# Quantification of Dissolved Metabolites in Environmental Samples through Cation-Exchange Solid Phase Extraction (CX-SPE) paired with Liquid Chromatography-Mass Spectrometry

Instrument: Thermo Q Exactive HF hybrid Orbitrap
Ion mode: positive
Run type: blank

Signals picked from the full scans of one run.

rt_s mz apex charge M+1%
90 341.186 4.0e5 1 23
91 280.133 6.0e6 1 21
91 237.128 1.9e6 1 17
91 328.191 1.4e6 1 20
91 265.123 1.1e6 1 17
91 233.117 3.1e5 - -
91 227.102 1.9e5 - -
91 305.115 1.6e5 - -
92 292.100 5.3e5 1 19
93 263.107 2.5e5 - -
93 326.175 2.3e5 - -
93 314.085 2.1e5 - -
94 255.102 2.6e6 1 18
94 300.159 9.4e5 1 18
94 219.101 5.5e5 1 16
94 277.084 4.2e5 - -
94 281.118 3.7e5 1 17
94 314.212 3.4e5 - -
94 312.159 2.9e5 - -
94 336.181 2.2e5 - -
94 330.207 1.8e5 - -
94 344.186 1.6e5 - -
94 342.171 1.6e5 - -
94 336.217 1.6e5 - -
95 237.091 3.7e6 1 17
95 269.154 1.0e6 1 19
95 314.175 5.4e5 1 18
95 316.191 4.8e5 1 20
95 327.207 3.9e5 1 29
95 261.149 3.1e5 - -
95 320.186 2.2e5 - -
95 313.155 2.1e5 - -
95 269.117 2.0e5 - -
95 334.202 1.9e5 - -
95 304.191 1.8e5 - -
95 239.111 1.8e5 - -
95 263.128 1.7e5 - -
95 289.144 1.6e5 - -
95 278.085 1.5e5 - -
96 300.069 7.8e7 1 18
96 358.122 6.4e6 1 20
96 322.051 9.2e5 1 20
96 206.154 8.9e5 - -
96 309.227 7.3e5 1 14
96 308.186 2.9e5 1 25
96 276.196 2.7e5 - -
96 416.175 2.7e5 - -
96 326.254 2.5e5 - -
96 292.191 2.4e5 1 29
96 318.170 2.3e5 - -
96 322.202 2.3e5 - -
96 298.144 2.3e5 - -
96 306.170 2.3e5 - -
96 608.103 2.3e5 - -
96 275.128 2.1e5 - -
96 332.186 2.0e5 - -
96 273.148 1.9e5 - -
96 316.155 1.9e5 - -
96 249.149 1.8e5 - -
96 191.128 1.6e5 - -
96 346.202 1.6e5 - -
96 286.180 1.6e5 - -
96 318.207 1.5e5 - -
97 233.154 6.9e5 1 17
97 183.078 4.5e5 - -
97 247.133 3.5e5 - -
97 98.985 2.8e5 - -
97 259.133 2.7e5 - -
97 260.165 2.3e5 - -
97 330.170 1.6e5 - -
97 221.154 1.7e5 - -
98 235.133 2.5e5 - -
99 199.181 8.3e5 1 13
99 230.139 7.6e5 - -
99 219.138 5.6e5 1 17
99 181.123 4.6e5 - -
99 205.086 4.5e5 - -
99 258.116 2.2e5 - -
99 163.076 1.6e5 - -
100 174.113 2.6e6 1 8
100 224.201 9.4e5 1 11
100 225.095 6.6e5 1 14
100 250.180 5.7e5 - -
100 249.112 3.6e5 - -
100 294.170 3.4e5 1 31
100 227.107 3.3e5 - -
100 313.142 3.2e5 - -
100 290.175 3.1e5 - -
100 251.107 3.1e5 - -
100 207.159 3.0e5 - -
100 217.122 2.9e5 - -
100 371.195 1.9e5 - -
100 221.117 1.7e5 - -
100 217.163 1.6e5 - -
100 158.154 1.6e5 - -
100 223.133 1.5e5 - -
101 240.196 1.7e6 1 15
101 205.123 8.9e5 1 13
101 246.149 3.4e5 - -
101 278.175 3.3e5 - -
101 90.056 3.3e5 - -
101 262.144 2.9e5 - -
101 245.117 2.7e5 - -
101 209.117 2.2e5 - -
101 217.107 1.8e5 - -
101 215.107 1.8e5 - -
101 382.441 1.7e5 - -
102 163.133 7.5e6 1 8
102 210.185 3.9e6 1 13
102 180.160 1.2e6 1 8
102 251.185 1.2e6 1 14
102 107.071 1.1e6 - -
102 167.107 1.1e6 1 8
102 144.138 9.4e5 1 9
102 302.175 6.4e5 1 20
102 280.191 5.3e5 - -
102 89.060 5.0e5 - -
102 173.165 4.3e5 - -
102 178.123 2.9e5 - -
102 130.159 2.7e5 - -
102 308.222 2.5e5 - -
102 130.087 2.0e5 - -
102 232.170 1.9e5 - -
102 261.112 1.7e5 - -
102 286.144 1.6e5 - -
103 264.069 1.3e7 1 14
103 191.107 1.7e6 1 12
103 322.122 9.0e5 1 17
103 274.144 4.1e5 - -
103 294.207 4.0e5 1 27
103 197.100 3.4e5 - -
103 242.212 2.5e5 - -
103 208.191 1.6e5 - -
104 195.102 3.0e5 - -
104 215.147 2.8e5 - -
104 207.102 2.6e5 - -
104 262.180 2.1e5 - -
104 235.097 1.8e5 - -
104 223.116 1.6e5 - -
105 226.180 5.2e6 1 14
105 171.149 4.6e6 1 10
105 198.185 2.7e6 1 12
105 250.144 7.8e5 1 20
105 211.079 7.7e5 - -
105 264.160 5.0e5 - -
105 177.091 4.9e5 - -
105 234.149 4.7e5 - -
105 248.165 4.6e5 1 23
105 244.134 2.0e5 - -
105 213.131 1.9e5 - -
105 324.217 1.6e5 - -
105 177.128 1.6e5 - -
106 228.196 8.0e5 - -
106 73.066 3.1e5 - -
106 254.175 2.6e5 - -
106 229.202 2.2e5 - -
106 130.123 2.0e5 - -
106 342.080 1.9e5 - -
106 476.307 1.5e5 - -
107 153.091 1.8e6 1 10
107 209.100 4.8e5 - -
107 238.144 4.3e5 - -
107 288.160 3.5e5 - -
107 197.063 3.0e5 - -
107 149.117 2.5e5 - -
107 208.170 2.0e5 - -
107 216.139 1.7e5 - -
107 324.181 1.5e5 - -
108 196.170 1.6e7 1 13
108 235.075 5.8e5 1 15
108 236.165 5.7e5 1 26
108 244.101 4.9e5 - -
108 252.160 4.3e5 1 20
108 163.112 4.3e5 - -
108 253.086 3.6e5 - -
108 202.123 3.3e5 - -
108 282.207 3.2e5 - -
108 109.102 3.2e5 - -
108 203.107 2.7e5 - -
108 292.154 2.7e5 - -
108 377.317 2.6e5 - -
108 179.107 1.8e5 - -
108 189.091 1.7e5 - -
108 304.155 1.6e5 - -
108 181.086 1.5e5 - -
109 184.170 1.1e7 1 12
109 212.165 4.4e6 1 12
109 214.180 2.5e6 - -
109 194.154 9.4e5 1 14
109 266.175 6.0e5 1 20
109 224.165 5.7e5 - -
109 432.281 5.6e5 1 19
109 238.180 3.9e5 - -
109 254.223 3.8e5 - -
109 240.160 3.5e5 - -
109 233.158 3.4e5 - -
109 280.155 3.0e5 - -
109 165.091 2.2e5 - -
109 218.154 1.9e5 - -
109 204.102 1.8e5 - -
109 93.041 1.8e5 - -
109 291.210 1.6e5 - -
109 204.139 7.1e5 1 14
109 240.207 4.9e5 - -
109 195.084 4.1e5 - -
109 215.053 3.1e5 - -
109 248.128 3.0e5 - -
109 232.133 2.6e5 - -
109 310.202 2.4e5 - -
109 175.112 2.3e5 - -
109 389.258 2.1e5 - -
110 182.154 5.9e7 1 12
110 161.060 1.0e6 1 10
110 236.128 7.1e5 1 20
110 363.301 6.6e5 1 25
110 193.144 4.3e5 - -
110 220.133 3.9e5 - -
110 187.076 3.8e5 - -
110 176.107 3.0e5 - -
110 183.102 1.6e5 - -
110 161.100 1.5e5 - -
111 139.075 1.3e7 1 9
111 238.201 1.9e5 - -
112 186.149 1.0e7 1 11
112 198.149 7.6e6 1 12
112 388.254 1.1e6 - -
112 206.118 9.2e5 1 11
112 155.053 7.6e5 - -
112 135.102 5.5e5 - -
112 195.125 4.1e5 - -
112 215.184 2.9e5 - -
112 168.066 2.1e5 - -
112 213.093 1.8e5 - -
112 145.134 1.6e5 - -
112 136.087 1.5e5 - -
113 200.165 4.8e6 1 13
113 135.081 3.2e6 1 9
113 149.096 2.2e6 1 10
113 210.149 1.3e6 1 13
113 190.123 4.1e5 - -
113 244.227 3.7e5 - -
113 231.142 3.4e5 - -
113 276.160 3.2e5 1 19
113 349.285 2.6e5 - -
113 268.191 2.3e5 - -
113 218.118 2.0e5 - -
113 150.128 1.9e5 - -
113 165.114 1.6e5 - -
113 289.195 1.6e5 - -
114 168.138 1.5e7 1 10
114 180.138 3.7e6 1 12
114 173.060 3.5e6 1 12
114 344.228 2.0e6 1 14
114 196.134 5.9e5 1 13
114 188.107 4.1e5 - -
114 228.102 3.2e5 - -
114 327.201 2.7e5 - -
114 231.102 2.2e5 - -
114 192.138 1.8e5 - -
114 226.191 1.6e5 - -
114 256.191 1.5e5 - -
115 85.077 9.4e5 - -
115 200.071 1.7e5 - -
115 181.068 1.5e5 - -
116 136.112 1.6e5 - -
117 125.060 4.4e6 1 7
117 121.065 3.6e6 1 8
117 300.202 2.5e6 1 14
117 170.154 1.6e6 1 10
117 313.049 3.6e5 - -
117 222.113 3.4e5 - -
117 242.139 2.6e5 - -
117 382.131 2.0e5 - -
118 154.123 4.4e6 1 10
118 172.133 4.0e6 1 10
118 92.037 2.9e6 - -
118 283.175 1.4e6 1 10
118 141.037 9.1e5 - -
118 216.102 4.3e5 - -
118 217.126 2.9e5 - -
118 262.111 1.8e5 - -
119 184.133 2.8e7 1 10
119 148.076 1.2e6 1 10
119 222.149 9.9e5 1 15
119 354.099 2.8e5 - -
119 244.191 2.2e5 - -
119 219.057 2.1e5 - -
119 278.212 1.6e5 - -
120 166.123 8.7e6 1 11
120 226.090 4.7e6 1 11
120 156.139 2.1e6 1 10
120 182.118 7.5e5 - -
120 177.055 3.3e5 - -
120 176.128 3.0e5 - -
120 316.064 2.8e5 - -
120 230.118 2.5e5 - -
120 271.097 1.5e5 - -
121 284.143 1.7e5 - -
122 239.149 3.7e6 1 11
122 284.207 3.0e5 - -
123 317.128 2.4e6 1 15
123 256.176 1.3e6 1 11
123 218.048 2.0e5 - -
123 302.212 1.7e5 - -
124 198.160 4.8e5 - -
124 244.986 3.7e5 - -
124 428.276 3.5e5 1 22
124 91.055 2.7e5 - -
124 286.012 2.2e5 - -
124 400.245 1.8e5 - -
124 190.086 1.6e5 - -
125 140.107 7.7e7 1 9
125 158.118 2.9e6 1 9
125 122.097 8.7e5 - -
125 279.207 6.1e5 1 19
125 192.102 3.4e5 - -
125 141.104 2.6e5 - -
125 298.155 2.0e5 - -
125 123.105 1.9e5 - -
125 107.086 1.6e5 - -
126 142.123 2.7e6 1 9
126 108.081 7.4e5 1 11
126 127.021 6.6e5 - -
126 117.103 3.0e5 - -
126 155.070 2.2e5 - -
126 98.097 2.1e5 - -
126 224.071 2.0e5 - -
127 126.092 1.6e7 1 8
127 273.058 4.3e5 1 16
127 112.076 4.2e5 - -
127 174.092 4.1e5 - -
127 331.111 1.9e5 - -
127 201.095 1.6e5 - -
128 160.076 1.1e7 1 11
128 114.092 6.5e6 1 6
128 170.118 2.0e6 1 10
128 162.092 1.2e6 1 13
128 194.064 8.3e5 1 11
128 230.175 4.7e5 1 15
128 288.196 3.5e5 1 19
128 353.124 2.7e5 - -
128 94.066 2.5e5 - -
128 152.107 1.3e7 1 9
128 195.123 4.7e6 1 7
128 208.134 2.2e6 1 13
128 164.107 1.0e6 1 10
128 212.149 5.6e5 - -
128 240.181 4.5e5 - -
128 264.196 2.3e5 - -
128 411.177 2.1e5 - -
128 134.072 2.0e5 - -
128 135.105 1.6e5 - -
129 286.158 3.1e5 - -
129 178.086 2.5e5 - -
129 210.095 1.9e5 - -
130 228.106 6.4e5 1 14
130 144.048 3.9e5 - -
131 128.107 2.0e6 1 8
131 303.113 1.1e6 1 14
131 230.970 2.4e5 - -
131 135.097 1.6e5 - -
133 138.092 1.8e7 1 9
133 202.087 1.1e6 1 12
133 257.027 3.5e5 - -
133 121.089 2.7e5 - -
133 239.016 1.8e5 - -
133 331.144 1.7e5 - -
134 124.076 4.0e6 - -
134 194.118 3.8e6 - -
134 216.160 1.5e6 1 12
134 188.071 6.0e5 - -
134 296.150 5.5e5 1 30
134 208.097 3.8e5 - -
134 296.186 3.1e5 1 17
134 358.208 3.0e5 - -
134 180.066 2.6e5 - -
134 227.176 2.2e5 - -
134 150.092 2.2e5 - -
134 187.144 2.2e5 - -
134 204.066 2.0e5 - -
134 298.165 1.9e5 - -
134 120.081 1.7e5 - -
134 222.076 1.7e5 - -
135 166.087 6.5e6 1 10
135 151.097 2.0e6 - -
135 180.102 1.4e6 1 10
135 224.128 8.3e5 1 11
135 246.113 7.9e5 - -
135 200.128 7.5e5 1 9
135 182.118 7.5e5 - -
135 214.144 7.1e5 1 11
135 168.123 7.0e5 - -
135 226.144 5.1e5 - -
135 206.085 4.7e5 - -
135 146.060 4.5e5 - -
135 232.097 4.4e5 - -
135 254.139 4.0e5 1 21
135 242.175 3.9e5 - -
135 210.113 3.6e5 - -
135 74.061 3.4e5 - -
